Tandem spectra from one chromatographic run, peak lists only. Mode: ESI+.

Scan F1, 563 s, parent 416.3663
mz I(rel)
150.0641 94
151.0754 926
152.0794 131
153.0830 97
177.0915 173
187.1095 113
191.1085 276
414.2133 89
414.2758 87
416.3664 1000

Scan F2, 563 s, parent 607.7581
mz I(rel)
81.0289 452
186.1224 1000
215.1476 589
247.8273 548
248.1675 669
267.1762 589
326.2265 516
505.3461 541
563.3748 468
604.4213 516

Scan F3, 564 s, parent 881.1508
mz I(rel)
87.0416 428
99.0814 252
115.0773 236
117.0908 1000
137.1094 271
175.1328 812
204.1527 610
233.1774 582
291.2168 409
879.2869 214

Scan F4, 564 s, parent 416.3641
mz I(rel)
80.9473 237
151.0762 427
177.0898 118
177.1304 94
191.1102 132
205.1213 124
323.2887 91
400.3598 127
414.3302 96
416.3659 1000

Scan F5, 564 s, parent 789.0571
mz I(rel)
99.0797 285
117.0902 523
157.1220 506
206.1398 390
785.5190 721
786.0222 884
786.5409 453
787.0393 1000
787.5427 308
789.0640 308

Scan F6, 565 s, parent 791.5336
mz I(rel)
87.0440 180
157.1219 126
177.1180 87
190.9025 113
206.1362 77
233.1758 95
235.1593 83
789.0533 319
789.5724 401
791.5325 1000

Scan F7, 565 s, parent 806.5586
mz I(rel)
117.0911 112
157.1220 172
453.3024 86
534.3759 84
669.8073 79
802.7244 114
804.0988 98
804.5183 135
804.5878 170
806.5537 1000

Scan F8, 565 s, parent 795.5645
mz I(rel)
99.0787 178
157.1222 221
190.9056 138
206.1367 104
747.4752 117
791.5353 711
792.0375 1000
792.5496 442
793.0413 192
793.4933 663

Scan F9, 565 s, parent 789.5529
mz I(rel)
101.0939 267
117.0920 381
190.9025 297
445.2348 208
763.0342 254
768.5385 275
785.5212 551
786.5410 491
787.0371 284
789.5547 1000

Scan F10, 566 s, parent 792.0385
mz I(rel)
99.0798 189
117.0921 148
157.1247 187
190.9039 116
233.1763 165
768.5337 100
789.0516 150
789.5513 335
790.0608 172
792.0387 1000

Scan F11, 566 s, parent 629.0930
mz I(rel)
87.0451 174
117.0905 299
157.1186 137
190.9028 154
215.1495 171
377.2413 122
622.1260 125
625.9069 142
627.4368 125
629.0937 1000

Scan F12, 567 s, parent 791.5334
mz I(rel)
99.0793 85
115.0747 76
157.1226 99
206.1393 124
233.1762 99
768.5488 94
769.0283 77
789.0540 162
789.5510 178
791.5342 1000

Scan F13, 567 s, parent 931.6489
mz I(rel)
115.0768 41
233.1745 43
235.1660 54
337.1011 55
505.3384 70
880.6204 86
928.6654 97
929.1567 89
929.6688 110
931.6487 1000

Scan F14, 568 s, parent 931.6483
mz I(rel)
81.0330 34
117.0904 85
439.2951 38
844.5898 56
880.9341 37
928.1663 37
928.6655 74
929.1773 199
929.6595 175
931.6445 1000

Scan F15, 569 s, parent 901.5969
mz I(rel)
87.0430 119
117.0905 72
841.5787 58
841.9197 73
842.2474 87
878.5966 88
879.1039 104
899.1273 240
899.6218 312
901.6013 1000

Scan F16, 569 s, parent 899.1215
mz I(rel)
87.0436 484
117.0908 272
841.5816 333
841.9338 178
842.5887 217
878.5962 475
879.0974 359
879.5948 319
897.1558 229
899.1251 1000

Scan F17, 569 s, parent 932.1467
mz I(rel)
117.0904 46
175.1357 39
844.0577 31
880.2516 30
902.1096 31
929.1663 152
929.6724 121
930.1688 122
930.6438 175
932.1458 1000

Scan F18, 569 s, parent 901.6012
mz I(rel)
87.0441 100
203.1273 36
736.5501 77
841.9187 45
842.2530 44
878.6029 67
879.1019 62
899.1238 231
899.6276 335
901.6018 1000

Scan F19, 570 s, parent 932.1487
mz I(rel)
117.0906 43
563.3728 27
737.5131 24
928.1589 40
928.6569 23
929.1607 97
929.6743 123
930.1788 70
930.6384 147
932.1458 1000

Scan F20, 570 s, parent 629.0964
mz I(rel)
115.0758 51
117.0915 55
157.1233 71
175.1322 102
267.1720 48
371.2376 52
447.2929 50
504.3165 50
584.6713 55
629.0985 1000

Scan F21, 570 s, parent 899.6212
mz I(rel)
87.0444 781
736.5527 192
841.5940 181
841.9159 319
878.5883 360
879.0939 359
879.5943 202
896.6418 153
897.1367 164
899.6259 1000

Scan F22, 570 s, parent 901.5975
mz I(rel)
87.0448 133
203.1303 33
736.5436 43
841.9158 43
878.5964 78
879.1073 52
879.5867 35
899.1221 281
899.6252 317
901.6009 1000

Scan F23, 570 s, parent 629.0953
mz I(rel)
117.0898 146
175.1348 82
177.1188 51
186.1226 71
190.9047 55
215.1462 95
325.2076 47
487.3283 62
505.3375 52
629.0978 1000

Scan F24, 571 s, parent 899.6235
mz I(rel)
81.0310 258
87.0445 592
203.1314 195
736.5498 235
842.2581 267
878.5935 357
879.0933 246
879.6088 249
897.6404 252
899.6281 1000

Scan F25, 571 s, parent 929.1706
mz I(rel)
117.0910 153
244.1665 138
389.2509 161
447.2900 147
563.3770 123
679.4577 154
737.5048 116
795.5441 128
853.5839 153
929.1674 1000

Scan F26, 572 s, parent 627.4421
mz I(rel)
99.0798 447
117.0930 1000
186.1249 452
233.1749 462
267.1802 673
273.1867 794
383.2620 457
389.2519 397
447.2907 392
505.3474 498

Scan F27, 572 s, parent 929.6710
mz I(rel)
117.0915 238
175.1327 152
389.2464 128
447.2948 119
563.3723 159
679.4724 220
737.5090 190
927.6901 170
928.1398 135
929.6708 1000

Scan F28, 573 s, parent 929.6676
mz I(rel)
175.1321 147
337.1015 146
389.2532 137
563.3766 170
621.4185 171
679.4542 202
795.5372 127
853.5938 190
928.1523 149
929.6664 1000

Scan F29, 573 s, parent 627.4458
mz I(rel)
117.0902 805
157.1054 620
190.9046 570
215.1448 1000
233.1724 648
244.1692 564
247.8289 631
267.1834 760
505.3268 687
621.4252 575

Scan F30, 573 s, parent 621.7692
mz I(rel)
117.0892 328
247.8305 567
248.1671 344
267.1760 306
302.7108 196
313.1982 263
389.2585 248
409.2688 411
447.2885 228
619.3644 1000

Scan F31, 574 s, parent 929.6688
mz I(rel)
117.0904 188
337.1043 213
447.2901 257
563.3707 234
621.4086 202
679.4622 208
737.4978 184
758.5287 225
795.5389 202
929.6728 1000

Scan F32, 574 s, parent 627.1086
mz I(rel)
81.0315 416
117.0913 914
190.9024 489
215.1434 1000
267.1757 736
325.2171 532
447.2981 602
467.3051 628
563.3790 506
625.3868 485

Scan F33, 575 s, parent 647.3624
mz I(rel)
87.0449 39
175.1313 56
213.9318 59
254.9613 62
337.1043 1000
338.1101 158
621.3806 37
629.4174 39
645.5077 47
647.3703 394

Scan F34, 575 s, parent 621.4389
mz I(rel)
117.0929 285
186.1255 266
244.1646 191
267.1752 244
273.1833 221
447.2938 240
513.2668 236
618.7482 184
619.3685 1000
619.4325 221

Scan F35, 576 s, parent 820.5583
mz I(rel)
115.0732 117
117.0888 177
175.1358 158
337.1008 97
795.5381 123
797.5589 186
798.0549 195
818.0688 168
818.5751 289
820.5517 1000

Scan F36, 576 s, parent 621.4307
mz I(rel)
81.0308 262
99.0837 265
108.0845 231
117.0910 383
186.1229 281
273.1934 236
389.2690 307
447.3001 236
467.3138 257
619.3695 1000

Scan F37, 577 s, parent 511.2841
mz I(rel)
142.9380 1000
254.2448 94
297.1616 77
337.1046 88
464.9562 73
491.4388 73
508.5374 97
508.5687 88
509.3201 97
511.2804 271

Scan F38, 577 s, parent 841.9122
mz I(rel)
157.1201 72
175.1301 58
438.2927 55
447.3044 49
496.3230 81
525.3524 46
677.5249 43
839.9359 290
840.2652 222
841.9150 1000

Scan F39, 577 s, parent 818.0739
mz I(rel)
99.0801 406
101.0718 354
117.0903 546
157.1249 321
764.8694 314
814.5364 937
815.0384 911
815.5797 915
816.0637 653
818.0745 1000

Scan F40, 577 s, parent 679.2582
mz I(rel)
142.9395 104
264.8422 36
337.1025 626
338.1069 147
339.1067 34
365.1352 1000
366.1383 214
511.2842 57
676.4526 53
677.4077 224

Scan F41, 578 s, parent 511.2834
mz I(rel)
142.9394 1000
144.9360 46
160.9442 60
172.0613 40
226.2243 41
283.1707 47
299.3062 47
379.0903 43
509.2647 64
511.2854 115

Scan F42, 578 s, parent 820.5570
mz I(rel)
99.0803 150
157.1255 118
175.1322 145
215.1625 107
235.1653 105
337.1057 114
797.5562 150
818.0717 293
818.5773 252
820.5549 1000

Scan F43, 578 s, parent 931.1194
mz I(rel)
87.0432 75
679.4582 51
795.5513 47
907.6118 67
908.1194 91
908.6306 49
928.1470 389
928.6421 356
929.1523 351
931.1216 1000

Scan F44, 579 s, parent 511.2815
mz I(rel)
142.9381 1000
144.9341 101
160.9500 105
254.2469 175
282.2808 188
508.5822 83
509.2762 107
509.3217 97
509.5114 148
511.2801 489

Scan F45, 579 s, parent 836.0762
mz I(rel)
101.0959 389
117.0904 376
305.8759 271
409.2724 268
467.3070 346
496.3265 331
554.3714 467
795.5459 299
833.1039 285
836.0801 1000

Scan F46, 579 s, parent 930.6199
mz I(rel)
87.0431 95
200.1218 28
203.1305 34
907.6205 67
908.1234 74
908.6172 29
928.1443 390
928.5482 24
928.6448 260
930.6175 1000

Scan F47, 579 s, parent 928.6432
mz I(rel)
81.0295 133
87.0439 733
203.1300 159
337.1053 184
907.6190 362
908.1146 429
908.6209 192
925.6592 252
926.6676 134
928.6451 1000

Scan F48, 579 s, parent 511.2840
mz I(rel)
142.9387 1000
160.9499 46
254.2481 240
255.2526 78
281.2650 36
281.2993 61
282.2810 282
283.2825 51
509.5045 299
511.2835 77

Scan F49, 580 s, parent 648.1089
mz I(rel)
99.0806 40
156.9871 47
213.9317 50
226.8709 31
236.9421 58
254.9534 73
337.1051 1000
338.1159 115
646.4228 43
648.1090 441

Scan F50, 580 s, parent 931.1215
mz I(rel)
87.0446 88
200.1205 25
203.1233 16
907.6052 65
908.1185 68
908.6224 43
928.1432 255
928.6442 318
929.1501 188
931.1205 1000

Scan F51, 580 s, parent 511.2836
mz I(rel)
142.9383 1000
253.2650 76
254.2480 302
255.2510 104
271.2740 115
281.2949 119
282.2785 322
299.3033 50
509.5067 375
511.2873 136

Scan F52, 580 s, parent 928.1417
mz I(rel)
87.0446 500
203.1301 136
337.1030 202
907.6179 239
908.1211 296
908.6149 141
909.1102 134
925.6823 201
926.1642 182
928.1415 1000

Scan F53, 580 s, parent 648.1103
mz I(rel)
117.0909 59
213.9362 77
215.1462 54
231.9432 82
244.1622 51
254.9616 73
267.1784 58
337.1048 1000
646.4259 79
648.1112 402

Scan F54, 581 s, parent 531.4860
mz I(rel)
117.9505 28
142.9372 42
190.9108 34
245.0840 33
282.2838 39
283.2676 50
360.9978 34
363.1530 38
475.0021 31
531.4827 1000

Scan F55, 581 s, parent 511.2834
mz I(rel)
142.9390 1000
144.9369 51
160.9495 59
253.2621 71
254.2472 250
271.2731 52
282.2794 214
299.3012 60
509.5022 422
511.2842 277

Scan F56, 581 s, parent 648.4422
mz I(rel)
81.0308 74
117.0895 113
175.1316 34
213.9351 37
233.1727 33
254.9579 95
337.1053 1000
338.1089 96
646.4351 42
648.4367 551

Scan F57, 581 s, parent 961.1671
mz I(rel)
244.1646 37
337.1042 47
957.6566 82
957.9931 75
958.1890 196
958.3421 37
958.6842 167
959.1901 92
959.6634 221
961.1686 1000

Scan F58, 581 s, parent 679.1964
mz I(rel)
142.9380 227
264.8465 68
310.8513 37
337.1053 532
338.1088 112
365.1353 1000
366.1409 213
511.2881 68
512.2874 38
677.4088 113

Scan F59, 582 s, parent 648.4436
mz I(rel)
117.0909 39
215.1469 41
231.9437 48
236.9443 68
254.9578 106
337.1040 1000
338.1083 154
646.4373 93
646.8074 42
648.4424 860

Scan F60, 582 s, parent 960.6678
mz I(rel)
117.0890 39
175.1293 40
447.2928 41
505.3402 36
679.4565 53
873.0805 33
958.1912 128
958.3441 28
958.6920 174
960.6654 1000

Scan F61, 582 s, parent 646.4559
mz I(rel)
117.0879 69
186.1161 63
215.1478 91
231.9356 98
233.1750 104
236.9451 134
254.9562 176
256.9459 79
337.1035 1000
389.2503 57

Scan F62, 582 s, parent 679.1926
mz I(rel)
142.9382 271
264.8435 52
310.8468 31
337.1034 473
338.1077 93
365.1366 1000
366.1379 204
511.2794 117
512.2859 41
677.4090 219

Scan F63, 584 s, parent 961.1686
mz I(rel)
117.0899 37
175.1318 26
679.4638 29
957.6411 26
957.7131 22
958.1778 107
958.6863 221
959.1929 118
959.6678 132
961.1680 1000

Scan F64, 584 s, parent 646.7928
mz I(rel)
81.0305 136
117.0917 103
175.1335 105
215.1458 167
231.9422 102
244.1685 140
254.9563 136
337.1051 1000
505.3319 123
563.3770 109

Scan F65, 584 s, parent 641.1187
mz I(rel)
81.0292 640
117.0886 888
175.1317 733
215.1466 808
233.1749 671
447.3009 435
637.4406 876
637.9393 1000
638.0939 882
638.4296 764

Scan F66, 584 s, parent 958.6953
mz I(rel)
87.0440 216
117.0909 341
175.1339 282
273.1863 150
563.3759 236
679.4507 218
956.4298 150
956.9709 160
957.1724 202
958.6885 1000

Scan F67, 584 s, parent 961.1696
mz I(rel)
117.0899 34
175.1324 23
337.1044 22
957.1868 26
957.6655 30
958.1938 120
958.6966 191
959.1927 117
959.6520 106
961.1693 1000

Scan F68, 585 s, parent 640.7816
mz I(rel)
81.0324 465
117.0908 653
175.1332 521
186.1272 635
244.1664 503
247.8296 1000
273.1857 597
467.3105 518
621.4185 406
637.4316 653

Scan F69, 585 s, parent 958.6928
mz I(rel)
87.0437 116
117.0893 159
175.1315 155
447.2923 137
621.4052 125
737.5047 160
795.5475 123
955.6669 110
957.1809 112
958.6906 1000

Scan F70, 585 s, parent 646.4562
mz I(rel)
117.0907 497
175.1344 260
186.1246 168
215.1450 177
233.1786 172
247.8299 274
254.9557 336
267.1776 254
337.1037 1000
646.4532 267

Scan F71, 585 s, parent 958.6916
mz I(rel)
87.0428 144
117.0903 234
175.1351 182
448.3022 136
563.3774 215
679.4645 284
737.4941 162
956.2039 150
957.1541 187
958.6966 1000

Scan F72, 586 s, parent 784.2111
mz I(rel)
87.0436 309
115.0743 169
117.0902 193
780.5834 199
781.2116 166
781.5587 179
781.8860 464
782.2284 426
782.5572 279
784.2103 1000

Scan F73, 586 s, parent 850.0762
mz I(rel)
142.9381 189
264.8458 88
438.2953 67
511.2874 115
679.1946 75
827.0691 79
847.0973 119
847.2516 104
847.5862 313
850.0735 1000

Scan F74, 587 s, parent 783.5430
mz I(rel)
87.0439 175
101.0967 74
157.1200 80
331.2317 66
467.3110 70
554.3709 72
781.2026 112
781.5385 156
781.8919 155
783.5378 1000

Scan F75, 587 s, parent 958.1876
mz I(rel)
87.0453 112
117.0898 165
175.1358 131
621.4219 118
737.5055 92
795.5485 95
955.1978 172
955.7021 169
956.2115 100
958.1897 1000

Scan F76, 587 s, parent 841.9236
mz I(rel)
99.0784 55
409.2694 55
525.3521 53
679.4575 43
783.8832 53
795.5522 43
839.5645 51
839.9416 142
840.2648 307
841.9200 1000

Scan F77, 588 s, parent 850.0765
mz I(rel)
87.0457 111
142.9400 172
157.1219 92
452.2831 78
807.9985 115
826.5806 122
847.0870 200
847.5980 164
848.1060 90
850.0781 1000

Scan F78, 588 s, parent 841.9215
mz I(rel)
206.1407 36
337.1039 50
438.2935 38
525.3478 37
563.3804 38
783.5333 88
783.8709 73
839.9337 140
840.2681 263
841.9172 1000

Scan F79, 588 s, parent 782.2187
mz I(rel)
87.0437 409
117.0902 380
152.9384 271
175.1384 361
273.1910 351
496.3312 243
780.2650 256
780.5297 310
780.5706 291
782.2258 1000

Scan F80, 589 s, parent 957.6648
mz I(rel)
87.0447 532
621.4188 209
679.4643 216
737.5040 251
936.6362 353
937.1181 217
937.1574 185
937.6414 231
954.6824 219
957.6707 1000

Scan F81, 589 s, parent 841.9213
mz I(rel)
87.0439 61
157.1235 68
496.3354 58
525.3549 86
737.4966 49
784.2092 55
795.5475 58
839.9308 127
840.2665 185
841.9197 1000

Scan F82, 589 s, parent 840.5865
mz I(rel)
233.1694 463
496.3323 473
525.3541 466
554.3765 662
554.8749 459
583.3987 530
737.5081 470
783.5381 1000
783.8742 527
795.5539 626

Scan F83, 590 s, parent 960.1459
mz I(rel)
87.0449 59
563.3824 32
936.6384 56
937.1456 59
937.6395 43
957.1596 239
957.6716 278
958.0157 27
958.1784 285
960.1443 1000

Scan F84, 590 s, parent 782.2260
mz I(rel)
157.1212 356
215.1473 380
389.2486 464
438.2894 368
438.7812 312
447.2903 328
679.4632 352
779.5200 900
780.5735 496
782.2165 1000

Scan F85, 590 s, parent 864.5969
mz I(rel)
81.0309 90
860.2393 87
860.5876 186
860.9193 253
861.2531 334
861.5872 268
861.9492 87
862.1193 289
862.6138 212
864.6016 1000

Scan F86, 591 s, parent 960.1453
mz I(rel)
87.0447 91
679.4709 33
737.5037 34
936.6385 71
937.1332 55
937.6398 42
957.1640 333
957.6627 343
958.1780 269
960.1442 1000

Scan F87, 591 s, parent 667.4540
mz I(rel)
175.1351 186
244.1691 376
258.1550 183
337.1060 244
648.1075 169
649.1002 154
664.4354 226
665.3361 161
665.4534 197
667.4523 1000

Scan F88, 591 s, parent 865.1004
mz I(rel)
841.5881 107
841.9247 142
860.9227 250
861.2468 278
861.6036 278
861.9261 123
862.2604 152
862.6069 240
863.5704 250
865.1023 1000

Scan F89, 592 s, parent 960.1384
mz I(rel)
87.0434 57
621.4229 24
936.6255 59
937.1448 62
937.6438 47
938.1379 25
957.1594 251
957.6630 273
958.1756 242
960.1436 1000

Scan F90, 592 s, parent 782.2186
mz I(rel)
99.0812 360
117.0904 389
325.2228 382
371.2465 251
389.2498 329
699.4867 290
779.5320 516
780.5155 254
780.5704 300
782.2275 1000

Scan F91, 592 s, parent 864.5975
mz I(rel)
157.1279 82
860.2349 85
860.5868 348
860.6472 99
860.9039 260
861.2551 202
862.1222 153
862.2437 109
862.6245 114
864.5962 1000

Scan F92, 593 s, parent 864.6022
mz I(rel)
87.0433 111
860.2478 224
860.5883 466
860.9129 415
861.2665 335
861.5912 223
861.9135 127
862.1155 229
862.6118 223
864.5967 1000

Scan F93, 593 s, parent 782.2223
mz I(rel)
175.1339 500
313.1998 216
438.2898 229
467.3083 309
583.3970 344
679.4597 281
737.5045 271
738.5028 210
779.5145 369
782.2225 1000

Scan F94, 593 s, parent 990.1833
mz I(rel)
337.1045 173
937.1364 77
960.1459 113
961.1566 93
986.2144 82
986.6846 127
987.2079 312
987.6141 81
987.7076 183
990.1873 1000

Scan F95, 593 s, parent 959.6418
mz I(rel)
87.0439 118
145.0828 27
203.1295 36
936.6382 75
937.1299 59
937.6275 42
938.1544 28
957.1616 128
957.6679 232
959.6398 1000

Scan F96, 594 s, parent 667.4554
mz I(rel)
81.0310 74
87.0443 95
117.0921 102
186.1239 53
228.8246 44
247.8301 68
351.2232 50
365.1349 42
665.8062 155
667.4614 1000

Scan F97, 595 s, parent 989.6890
mz I(rel)
117.0898 79
175.1332 74
337.1228 44
901.5933 45
986.1797 77
986.6885 78
987.2054 142
987.7017 144
988.1544 43
989.6837 1000

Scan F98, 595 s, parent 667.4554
mz I(rel)
81.0308 82
215.1419 58
247.8300 47
286.8575 55
302.2087 47
664.4648 43
665.4736 52
665.8082 71
665.9517 48
667.4547 1000

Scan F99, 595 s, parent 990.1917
mz I(rel)
337.1086 82
365.1364 26
959.6593 27
986.1970 41
986.7050 49
987.1973 69
987.7053 128
988.1973 125
988.6712 203
990.1896 1000

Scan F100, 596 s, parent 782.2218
mz I(rel)
117.0872 514
286.8578 393
305.8672 383
325.2207 531
409.2669 359
497.3286 435
679.4624 362
779.5085 483
780.5244 424
782.2261 1000

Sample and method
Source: Homo sapiens
Acquired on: maXis
Material: feces
Project: Danone fermentation study
Tags: fecal, fermentation, fermented foods
Accession: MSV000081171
